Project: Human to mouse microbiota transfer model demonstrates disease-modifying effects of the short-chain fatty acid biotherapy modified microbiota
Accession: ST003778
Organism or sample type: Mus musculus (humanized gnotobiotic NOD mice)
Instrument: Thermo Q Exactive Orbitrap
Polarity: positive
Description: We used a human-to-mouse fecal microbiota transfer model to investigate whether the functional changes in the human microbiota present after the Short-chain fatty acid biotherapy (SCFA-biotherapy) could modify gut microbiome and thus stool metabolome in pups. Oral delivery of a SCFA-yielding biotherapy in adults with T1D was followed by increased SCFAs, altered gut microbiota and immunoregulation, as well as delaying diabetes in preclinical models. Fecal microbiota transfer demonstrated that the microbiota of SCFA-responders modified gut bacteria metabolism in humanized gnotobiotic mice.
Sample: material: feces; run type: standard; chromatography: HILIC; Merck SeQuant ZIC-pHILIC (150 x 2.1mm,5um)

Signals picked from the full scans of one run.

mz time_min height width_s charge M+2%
356.2225 20.13 9.4e4 8 - -
146.1311 20.14 9.0e5 18 - -
331.2544 20.14 6.0e5 322 2 -
100.1118 20.14 3.1e5 10 - -
212.0677 20.14 1.4e5 10 - -
173.1288 20.14 1.1e5 31 - -
102.0339 20.16 1.9e5 5 - -
213.1781 20.16 1.8e5 12 - -
348.2573 20.16 1.1e5 21 - -
380.9013 20.16 1.1e5 64 - -
218.1110 20.16 9.4e4 7 - -
145.1458 20.17 1.0e6 12 - -
145.1245 20.17 7.7e5 15 - -
340.3028 20.17 3.4e5 342 - -
212.1167 20.17 2.4e5 7 - -
184.9206 20.17 1.8e5 98 - -
454.8152 20.17 1.4e5 34 - -
134.0966 20.17 1.1e5 53 - -
128.1122 20.17 9.2e4 8 - -
145.0869 20.19 2.8e5 11 - -
145.1094 20.19 1.8e5 11 - -
210.1494 20.19 1.1e5 51 - -
111.0442 20.19 1.1e5 67 - -
300.2045 20.21 5.3e5 296 - -
172.0973 20.21 1.2e5 16 - -
122.0064 20.21 1.0e5 4 - -
374.8827 20.21 9.8e4 36 - -
145.1531 20.22 7.8e5 10 - -
136.0934 20.22 4.5e5 10 - -
212.1286 20.22 2.6e5 22 - -
359.2345 20.22 2.3e5 37 - -
212.0744 20.22 2.2e5 145 - -
302.8987 20.22 1.1e5 26 - -
97.9947 20.22 1.1e5 21 - -
342.8611 20.22 1.0e5 26 - -
440.8294 20.22 9.9e4 12 - -
126.0552 20.22 9.8e4 43 - -
426.7994 20.22 9.7e4 17 - -
428.7948 20.22 9.4e4 10 - -
139.0243 20.22 9.4e4 19 - -
357.2830 20.24 1.1e5 14 - -
352.2534 20.25 1.8e5 8 - -
173.0812 20.25 1.1e5 33 - -
343.8961 20.25 9.4e4 11 - -
165.1388 20.27 1.3e5 21 - -
472.3779 20.27 1.0e5 18 - -
246.1337 20.27 9.3e4 13 - -
155.1069 20.27 9.3e4 13 - -
452.3589 20.29 1.3e5 77 - -
418.8484 20.29 1.0e5 9 - -
349.7669 20.30 2.7e5 62 - -
456.3527 20.30 1.5e5 30 - -
170.1180 20.32 3.5e5 182 - -
188.1287 20.32 2.3e5 181 - -
212.1121 20.32 2.1e5 12 - -
476.3294 20.32 1.8e5 22 - -
136.0538 20.32 1.2e5 8 - -
139.0126 20.32 1.1e5 8 - -
118.0500 20.32 1.1e5 39 - -
141.0511 20.32 1.0e5 28 - -
166.1079 20.32 9.9e4 43 - -
599.4024 20.33 5.7e5 346 - -
340.1922 20.33 3.3e5 7 - -
285.7431 20.33 2.1e5 15 - -
101.9843 20.33 1.2e5 45 - -
227.1393 20.33 1.1e5 8 - -
343.3066 20.35 2.6e5 35 - -
250.8923 20.35 1.6e5 43 - -
86.0601 20.35 9.5e4 10 - -
92.0707 20.35 9.2e4 18 - -
100.1119 20.36 3.5e5 17 - -
299.7129 20.36 1.1e5 12 - -
158.0813 20.36 1.1e5 52 - -
186.1242 20.36 1.1e5 13 - -
422.8187 20.36 1.0e5 13 - -
177.1024 20.36 9.2e4 8 - -
136.0559 20.38 6.3e5 8 - -
136.1154 20.38 2.7e5 11 - -
413.7912 20.38 1.8e5 65 - -
186.9446 20.38 1.4e5 34 - -
137.0958 20.38 9.8e4 9 - -
277.7311 20.40 1.8e5 34 - -
380.9003 20.41 1.2e5 16 - -
89.0710 20.43 7.7e5 39 - -
136.0618 20.43 6.7e5 7 - -
212.1166 20.43 2.6e5 50 - -
300.7065 20.43 2.6e5 25 - -
355.2234 20.43 1.9e5 42 - -
340.2040 20.43 1.7e5 9 - -
212.0682 20.43 1.4e5 7 - -
453.4101 20.43 1.2e5 8 - -
318.9003 20.44 1.7e5 104 - -
462.8513 20.44 1.0e5 10 - -
165.1388 20.44 1.0e5 11 - -
312.8826 20.46 9.9e4 24 - -
193.1427 20.46 9.2e4 5 - -
136.0937 20.48 7.6e5 8 - -
334.8659 20.48 1.6e5 12 - -
456.3523 20.48 9.9e4 22 - -
162.0765 20.49 1.2e5 60 - -
317.1728 20.51 9.9e4 17 - -
340.1918 20.54 3.1e5 11 - -
343.8961 20.54 9.7e4 12 - -
212.0620 20.56 2.6e5 11 - -
453.2781 20.56 1.4e5 13 - -
155.0828 20.56 1.1e5 6 - -
92.0576 20.56 1.1e5 15 - -
143.0109 20.56 1.1e5 28 - -
302.5653 20.57 1.5e5 20 - -
154.0930 20.57 1.1e5 20 - -
178.9035 20.59 2.4e5 223 - -
212.1231 20.59 1.6e5 18 - -
396.8666 20.59 1.0e5 30 - -
136.1003 20.60 2.4e5 8 - -
239.1067 20.60 2.2e5 414 - -
340.3159 20.60 1.8e5 18 - -
139.0126 20.60 1.0e5 14 - -
89.0710 20.62 8.3e5 20 - -
137.0734 20.62 5.1e5 12 - -
175.1446 20.62 2.6e5 49 - -
307.2128 20.62 1.6e5 25 - -
470.7811 20.62 1.5e5 43 - -
576.7457 20.62 1.1e5 11 - -
702.4967 20.62 1.1e5 14 - -
380.2551 20.62 1.0e5 11 - -
129.1025 20.62 1.0e5 66 - -
122.0066 20.62 9.2e4 7 - -
111.0397 20.62 9.1e4 12 - -
136.0545 20.64 6.0e5 6 - -
107.0489 20.64 3.6e5 13 - -
340.8281 20.64 1.7e5 22 - -
137.0977 20.64 1.3e5 19 - -
97.9947 20.64 1.3e5 15 - -
373.2585 20.64 1.2e5 11 - -
114.0551 20.64 1.2e5 42 - -
277.7312 20.64 1.1e5 18 - -
299.7127 20.64 1.0e5 9 - -
368.8413 20.65 2.7e5 280 - -
374.8579 20.65 2.7e5 151 - -
340.3266 20.65 1.9e5 9 - -
102.0339 20.65 1.2e5 17 - -
440.8298 20.65 1.0e5 6 - -
288.0770 20.65 9.6e4 19 - -
136.0322 20.67 4.0e5 8 - -
100.1119 20.67 3.6e5 22 - -
434.8131 20.67 2.7e5 170 - -
120.9726 20.67 1.3e5 12 - -
91.0542 20.68 9.2e5 26 - -
208.1338 20.68 1.8e5 46 - -
340.2038 20.68 1.6e5 19 - -
153.1074 20.68 1.6e5 17 - -
212.0683 20.68 1.3e5 18 - -
137.9841 20.70 5.9e5 677 - -
137.0733 20.70 5.9e5 12 - -
510.7720 20.70 1.6e5 7 - -
142.1172 20.70 1.5e5 78 - -
130.0865 20.70 1.2e5 64 - -
613.4159 20.70 1.1e5 12 - -
125.0382 20.70 1.0e5 20 - -
177.1026 20.72 1.2e5 23 - -
312.2178 20.72 1.1e5 37 - -
123.0443 20.72 1.0e5 36 - -
392.2878 20.72 9.9e4 137 - -
362.2416 20.73 2.0e5 61 - -
359.7356 20.73 1.4e5 13 - -
151.0966 20.73 1.3e5 43 - -
135.0678 20.73 1.2e5 28 - -
154.0930 20.73 1.1e5 8 - -
158.1544 20.73 1.0e5 44 - -
365.1746 20.75 5.1e5 52 1 -
218.8959 20.75 3.0e5 263 - -
132.1022 20.75 1.5e5 19 - -
105.1105 20.75 1.4e5 18 - -
453.4098 20.75 1.2e5 6 - -
136.0355 20.76 5.0e5 12 - -
338.8362 20.76 1.5e5 96 - -
702.4965 20.76 1.2e5 7 - -
342.8610 20.76 1.1e5 18 - -
176.0685 20.78 5.5e5 50 - -
107.0490 20.78 4.0e5 31 - -
186.9447 20.78 1.6e5 19 - -
412.8303 20.78 9.5e4 29 - -
180.9402 20.80 1.1e5 173 - -
129.0659 20.80 1.0e5 15 - -
250.1887 20.81 1.4e5 63 - -
154.0800 20.81 1.2e5 28 - -
118.0653 20.84 7.6e5 54 - -
136.1181 20.84 5.0e5 14 - -
701.4938 20.84 2.2e5 135 - -
109.0649 20.84 1.3e5 49 - -
91.0542 20.86 9.1e5 29 1 -
137.0733 20.86 5.8e5 7 - -
138.0829 20.86 5.1e5 46 - -
212.1122 20.86 1.8e5 6 - -
456.3524 20.88 1.1e5 35 - -
252.9285 20.88 9.2e4 13 - -
136.9501 20.89 3.8e5 453 - -
352.8762 20.89 1.7e5 12 - -
180.0661 20.89 1.3e5 11 - -
534.7630 20.89 1.1e5 10 - -
120.0526 20.91 3.8e5 47 - -
404.8088 20.91 1.6e5 28 - -
312.8830 20.91 1.3e5 7 - -
128.1073 20.91 9.3e4 25 - -
203.1507 20.92 2.3e5 15 - -
132.0769 20.92 1.3e5 39 - -
126.0553 20.92 9.9e4 19 - -
132.0656 20.92 9.5e4 39 - -
340.2262 20.94 2.1e5 29 - -
212.1341 20.94 1.5e5 8 - -
702.4960 20.94 1.3e5 29 - -
359.7360 20.94 9.9e4 21 - -
238.1442 20.96 1.3e5 51 - -
136.1150 20.97 2.9e5 6 - -
128.9490 20.97 9.9e4 9 - -
168.0869 20.97 9.1e4 11 - -
195.0659 20.97 9.1e4 14 - -
374.8828 20.97 9.1e4 8 - -
340.3156 20.99 1.4e5 5 - -
570.7280 20.99 1.1e5 11 - -
117.0574 21.00 1.6e5 53 - -
136.0991 21.00 1.5e5 7 - -
209.1652 21.00 1.3e5 20 - -
158.1655 21.00 1.0e5 59 - -
100.1119 21.02 3.1e5 15 - -
164.0673 21.02 1.1e5 42 - -
343.8960 21.02 1.1e5 81 - -
324.8599 21.02 9.9e4 61 - -
139.0237 21.02 9.6e4 26 - -
177.1028 21.02 9.4e4 23 - -
216.9071 21.02 9.1e4 40 - -
136.1188 21.04 3.4e5 18 - -
262.8883 21.04 1.0e5 26 - -
158.0967 21.05 1.0e5 42 - -
236.9857 21.05 9.5e4 22 - -
89.0710 21.07 7.1e5 12 - -
474.8056 21.07 1.4e5 144 - -
380.2550 21.07 1.3e5 28 - -
154.0800 21.07 9.8e4 21 - -
302.5657 21.07 9.4e4 10 - -
136.0553 21.08 6.6e5 9 - -
137.0732 21.08 4.7e5 4 - -
212.1297 21.08 1.9e5 7 - -
340.3290 21.08 1.7e5 8 2 -
340.2039 21.08 1.2e5 10 - -
450.7879 21.08 1.0e5 56 - -
118.0501 21.08 1.0e5 18 - -
136.0320 21.10 2.4e5 14 - -
136.0519 21.10 1.8e5 10 - -
254.8627 21.10 1.0e5 35 - -
140.0215 21.12 1.7e5 259 - -
340.1781 21.12 1.4e5 12 - -
212.0557 21.12 1.3e5 10 - -
318.8438 21.12 1.2e5 82 - -
212.0683 21.12 1.1e5 10 - -
136.0584 21.13 5.0e5 14 - -
137.0733 21.13 4.3e5 9 - -
136.1158 21.15 2.5e5 11 - -
534.7606 21.15 1.1e5 45 - -
256.1767 21.15 9.9e4 27 - -
143.0109 21.16 9.8e4 53 - -
180.1049 21.18 9.9e4 19 - -
212.0614 21.23 1.0e5 8 - -
136.0868 21.24 7.3e5 13 - -
453.4102 21.24 9.4e4 19 - -
89.0710 21.26 7.9e5 13 - -
136.0975 21.26 2.2e5 13 - -
340.3162 21.26 1.0e5 12 - -
212.1232 21.28 1.0e5 11 - -
138.0830 21.31 2.1e5 12 - -
136.0542 21.31 2.1e5 13 - -
339.8700 21.31 1.9e5 48 - -
235.1179 21.32 1.2e5 116 - -
160.1812 21.32 1.1e5 110 - -
340.8284 21.32 1.1e5 17 - -
149.1176 21.32 9.2e4 21 - -
89.0711 21.40 7.0e5 7 - -
396.8661 21.40 1.0e5 50 - -
100.1120 21.42 3.2e5 132 - -
304.9375 21.47 3.1e5 186 - -
212.1122 21.47 1.5e5 15 - -
340.2041 21.47 9.7e4 32 - -
136.0959 21.49 2.3e5 4 - -
89.0710 21.53 6.2e5 13 - -
136.0619 21.53 2.3e5 17 - -
303.9031 21.53 1.9e5 177 - -
136.0578 21.65 1.4e5 11 - -
136.0961 21.68 1.5e5 14 - -
212.0680 21.68 1.3e5 27 - -
136.0928 21.71 1.6e5 22 - -
340.2264 21.81 1.1e5 13 - -
212.0789 21.89 1.6e5 21 - -
133.0974 21.92 2.3e5 146 - -
89.0711 22.00 4.5e5 21 - -
212.0569 22.21 1.3e5 38 - -
169.0953 22.21 1.1e5 17 - -
130.0866 22.25 3.6e5 18 - -
212.1234 22.26 1.0e5 9 - -
89.0711 22.31 3.7e5 26 - -
164.9304 22.43 9.3e4 70 - -
212.1351 22.69 1.8e5 6 - -
152.1195 22.87 1.0e5 7 - -
111.0393 22.90 1.6e5 7 - -
152.1283 23.02 1.2e5 22 - -
88.0756 23.08 1.3e5 93 - -
212.1231 23.12 1.8e5 30 - -
212.1337 23.16 2.4e5 8 - -
212.0623 23.16 2.2e5 10 - -
152.1299 23.18 1.6e5 11 - -
212.0789 23.26 2.5e5 82 - -
152.0872 23.29 1.4e5 18 - -
212.1299 23.31 3.1e5 6 - -
89.0711 23.41 3.3e5 161 - -
157.0288 23.41 2.5e5 235 - -
209.0693 23.42 1.2e5 117 - -
152.0832 23.47 1.5e5 16 - -
193.0953 23.47 1.1e5 121 - -
175.1195 23.51 5.5e5 27 - -
88.0755 23.51 1.1e5 6 - -
212.1348 23.54 1.1e5 6 - -
255.0545 23.54 1.1e5 8 - -
152.1324 23.54 1.0e5 8 - -
152.1283 23.57 2.2e5 22 - -
123.0457 23.64 1.3e5 10 - -
152.0828 23.64 1.1e5 15 - -
152.0599 23.67 1.1e5 26 - -
123.0636 23.67 1.0e5 10 - -
490.7987 23.70 9.3e4 21 - -
212.0181 23.72 9.7e4 18 - -
123.0641 23.73 1.9e5 13 - -
471.3527 23.75 1.1e5 21 - -
255.0533 23.77 4.3e5 9 - -
152.0864 23.77 3.2e5 31 - -
152.1242 23.77 2.3e5 8 - -
152.1324 23.77 1.3e5 8 - -
97.9883 23.77 1.0e5 8 - -
212.0789 23.78 2.9e5 5 - -
173.0812 23.78 1.2e5 24 - -
212.1122 23.82 2.8e5 47 - -
312.2173 23.82 1.3e5 65 - -
212.1780 23.82 1.2e5 18 - -
204.9015 23.82 1.1e5 44 - -
261.1215 23.86 1.2e5 17 - -
106.0864 23.86 9.4e4 8 - -
123.0921 23.86 9.3e4 9 - -
255.1410 23.88 4.8e5 3 - -
212.1280 23.88 3.1e5 5 - -
212.0679 23.88 2.3e5 19 - -
400.2222 23.88 1.5e5 26 - -
357.2831 23.88 9.4e4 12 - -
123.0695 23.90 2.8e5 13 - -
132.0659 23.90 1.1e5 71 - -
123.0460 23.91 3.7e5 45 - -
258.1061 23.91 1.8e5 31 - -
212.1744 23.93 1.1e5 17 - -
241.1551 23.95 3.3e5 247 - -
123.0643 23.95 2.6e5 13 - -
144.1135 23.95 2.5e5 21 - -
123.0904 23.95 9.5e4 15 - -
359.0716 23.96 7.8e5 44 - -
255.0532 23.96 5.8e5 19 - -
255.1496 23.96 4.1e5 10 - -
123.0717 23.96 2.4e5 34 - -
152.1319 23.96 1.9e5 7 - -
172.1089 23.96 1.3e5 25 - -
121.0504 23.96 1.0e5 33 - -
123.0187 23.96 1.0e5 18 - -
373.2586 23.96 1.0e5 21 - -
307.2128 23.96 9.5e4 6 - -
468.7879 23.96 9.3e4 11 - -
158.1542 23.96 9.2e4 11 - -
142.0866 23.96 9.1e4 8 - -
152.1176 23.98 2.8e5 112 - -
380.8343 23.98 9.2e4 10 - -
255.0615 23.99 3.7e5 41 - -
255.1201 24.01 6.4e5 29 - -
190.1320 24.01 2.0e5 18 - -
118.0653 24.01 1.7e5 76 - -
88.0758 24.01 1.6e5 23 - -
123.0910 24.01 1.4e5 14 - -
142.9483 24.01 1.0e5 147 - -
349.7665 24.01 9.2e4 8 - -
123.0641 24.03 2.5e5 18 - -
300.7064 24.03 1.7e5 47 - -
97.0285 24.03 9.9e4 37 - -
124.0526 24.04 2.7e5 48 - -
162.0764 24.04 1.2e5 6 - -
246.1341 24.04 9.2e4 34 - -
150.0765 24.06 4.4e5 49 - -
255.0485 24.06 4.0e5 8 - -
212.0578 24.06 2.3e5 9 - -
360.0739 24.06 1.6e5 42 - -
175.0802 24.06 1.0e5 31 - -
123.0409 24.07 7.6e5 25 - -
133.0494 24.07 4.8e5 46 - -
106.0288 24.07 1.6e5 22 - -
534.7622 24.07 1.2e5 8 - -
101.9844 24.09 1.6e5 79 - -
122.5474 24.09 1.3e5 39 - -
152.0580 24.09 1.2e5 37 - -
